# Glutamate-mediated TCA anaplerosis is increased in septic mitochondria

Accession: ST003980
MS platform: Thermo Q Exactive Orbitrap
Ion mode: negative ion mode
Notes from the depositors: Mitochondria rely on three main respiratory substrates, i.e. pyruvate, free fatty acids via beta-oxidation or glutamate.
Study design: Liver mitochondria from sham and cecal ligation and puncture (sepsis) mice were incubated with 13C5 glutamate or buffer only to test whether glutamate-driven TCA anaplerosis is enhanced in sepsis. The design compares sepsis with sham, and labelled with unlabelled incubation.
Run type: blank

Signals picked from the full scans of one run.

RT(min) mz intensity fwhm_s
8.76 128.005 1.2e5 4
8.78 321.232 3.3e5 14
8.79 298.143 5.8e5 7
8.79 192.959 4.2e5 6
8.79 330.133 2.2e5 7
8.80 197.808 2.2e6 4
8.80 195.811 1.6e6 4
8.80 199.806 1.0e6 4
8.80 272.156 7.9e5 5
8.80 134.895 7.1e5 5
8.80 176.981 3.9e5 5
8.80 160.842 2.2e5 4
8.80 162.839 2.1e5 4
8.80 144.870 1.7e5 4
8.80 268.802 1.4e5 4
8.80 152.884 1.4e5 4
8.80 219.846 1.3e5 4
8.80 168.915 1.3e5 4
8.80 128.892 1.2e5 2
8.81 92.928 1.8e6 5
8.81 94.925 1.2e6 5
8.81 72.943 7.9e5 4
8.81 70.946 6.3e5 4
8.81 200.098 4.5e5 3
8.81 202.095 2.9e5 2
8.81 96.922 2.7e5 4
8.81 136.892 2.3e5 4
8.81 201.803 2.1e5 4
8.81 74.940 1.9e5 4
8.81 150.887 1.5e5 4
8.81 146.867 1.4e5 4
8.82 119.035 1.3e6 4
8.82 179.841 1.9e5 4
8.82 181.838 1.7e5 4
8.82 194.956 1.3e5 6
8.84 116.973 1.7e6 9
8.84 194.096 3.0e5 21
8.84 198.976 1.2e5 15
8.85 146.983 7.0e5 5
8.85 197.040 3.0e5 7
8.85 162.996 2.9e5 9
8.85 148.980 2.0e5 4
8.86 160.999 9.0e5 25
8.87 247.014 2.1e5 6
8.87 141.014 1.4e5 7
8.88 171.028 1.7e6 11
8.88 215.054 9.3e5 9
8.88 201.039 5.9e5 116
8.88 253.031 2.9e5 17
8.88 297.058 1.3e5 8
8.89 251.095 2.2e5 5
8.89 187.023 1.6e5 9
8.90 138.075 1.1e6 8
8.90 335.035 1.7e5 21
8.91 221.084 1.3e6 8
8.91 78.959 5.3e5 96
8.91 138.077 2.9e5 8
8.91 303.087 2.1e5 8
8.91 220.078 1.5e5 7
8.92 265.111 3.4e5 7
8.94 119.035 7.9e5 5
8.94 137.068 2.3e5 8
8.94 280.169 1.1e5 45
9.01 119.035 9.1e5 4
9.01 202.027 5.6e5 108
9.01 236.993 1.6e5 69
9.02 112.999 1.5e5 173
9.06 94.030 1.4e6 260
9.06 299.007 8.0e5 15
9.06 209.005 2.6e5 98
9.06 365.033 1.4e5 61
9.09 110.976 9.5e5 67
9.09 119.035 8.6e5 6
9.09 241.106 4.6e5 108
9.09 100.004 3.2e5 105
9.09 126.031 3.1e5 458
9.09 117.929 2.0e5 48
9.09 300.128 1.9e5 34
9.10 202.029 2.9e5 94
9.10 287.995 2.4e5 66
9.11 178.973 2.5e5 70
9.16 469.031 1.7e5 61
9.17 285.027 1.3e5 91
9.18 119.035 8.6e5 4
9.18 203.033 1.3e5 65
9.19 373.012 1.3e5 63
9.21 239.016 1.2e5 64
9.22 299.007 8.5e5 9
9.22 291.008 2.7e5 72
9.22 174.993 1.5e5 72
9.22 407.021 1.4e5 61
9.22 161.011 1.2e5 64
9.23 306.027 1.8e5 140
9.27 218.007 3.4e5 82
9.28 305.024 2.1e6 163
9.28 387.027 7.5e5 129
9.28 157.012 6.2e5 108
9.28 325.018 2.9e5 95
9.28 95.025 2.5e5 751
9.28 123.009 1.9e5 140
9.29 220.997 1.4e5 65
9.30 381.010 3.6e5 70
9.33 203.024 5.9e5 106
9.35 283.029 8.4e5 104
9.35 128.018 1.5e5 165
9.36 119.035 8.9e5 6
9.36 299.007 8.5e5 8
9.37 171.020 1.9e5 114
9.37 204.028 1.6e5 61
9.38 136.041 7.0e5 762
9.38 169.012 2.8e5 138
9.39 155.002 4.7e5 165
9.39 156.991 4.1e5 210
9.39 345.277 2.8e5 70
9.39 189.009 1.8e5 133
9.45 141.020 2.1e5 11
9.45 285.133 1.2e5 32
9.46 119.035 8.4e5 4
9.56 327.056 1.6e5 93
9.58 141.015 2.7e5 24
9.59 119.035 9.7e5 8
9.59 169.062 3.4e5 185
9.59 382.045 1.6e5 11
9.59 242.177 1.1e5 195
9.60 224.024 2.4e5 226
9.60 431.054 1.6e5 115
9.61 245.052 1.7e5 90
9.61 343.033 1.5e5 67
9.64 223.000 1.1e5 86
9.65 179.035 1.1e5 363
9.66 162.020 7.2e5 192
9.66 215.010 3.1e5 246
9.66 119.025 2.4e5 200
9.66 176.036 1.7e5 166
9.75 261.030 3.9e5 118
9.76 268.050 1.3e5 85
9.77 113.025 2.5e5 510
9.78 141.020 2.3e5 7
9.78 119.035 8.8e5 9
9.78 199.023 2.1e5 121
9.87 141.020 2.1e5 6
9.90 119.035 8.8e5 8
9.99 164.003 6.0e5 12
10.00 119.035 9.2e5 4
10.06 225.995 1.7e5 18
10.06 219.978 1.2e5 18
10.07 188.018 1.9e6 18
10.07 143.992 1.6e6 17
10.07 146.966 7.4e5 7
10.07 119.947 3.0e5 18
10.07 174.002 1.5e5 16
10.07 159.987 1.1e5 16
10.09 119.035 9.0e5 11
10.09 185.119 1.1e5 369
10.17 349.050 5.1e5 121
10.36 94.030 1.6e6 271
10.36 120.046 2.0e5 248
10.36 112.004 1.3e5 36
10.36 161.036 1.2e5 100
10.38 265.031 1.1e5 112
10.39 123.028 1.3e5 270
10.41 197.044 1.9e5 21
10.42 88.004 1.7e5 189
10.44 296.185 3.3e5 56
10.45 115.040 1.2e6 83
10.45 141.015 2.1e5 21
10.46 122.025 2.0e6 463
10.46 75.009 2.0e6 241
10.46 134.047 1.4e6 479
10.46 119.035 9.6e5 24
10.46 187.109 4.0e5 155
10.46 137.025 3.8e5 252
10.46 97.030 1.3e5 96
10.46 212.980 1.1e5 79
10.50 378.188 1.5e5 45
10.56 141.021 1.8e5 4
10.58 244.192 1.5e5 58
10.61 227.054 2.7e5 91
10.61 111.020 2.4e5 593
10.61 207.026 1.2e5 146
10.62 281.249 1.1e5 164
10.64 183.028 5.2e5 116
10.72 307.039 1.2e5 28
10.73 311.073 4.2e5 46
10.73 289.029 2.2e5 92
10.74 225.036 2.3e5 41
10.75 267.047 1.5e6 92
10.75 164.072 2.3e5 78
10.79 119.035 6.8e5 5
10.79 110.025 2.2e5 269
10.86 87.009 7.8e5 207
10.86 263.013 4.3e5 365
10.86 116.036 3.1e5 222
10.87 345.016 2.9e5 106
10.87 163.062 2.8e5 426
10.92 178.051 2.3e5 278
10.94 133.051 1.4e5 58
11.03 119.035 6.1e5 5
11.10 229.070 2.1e6 43
11.10 157.048 1.5e5 61
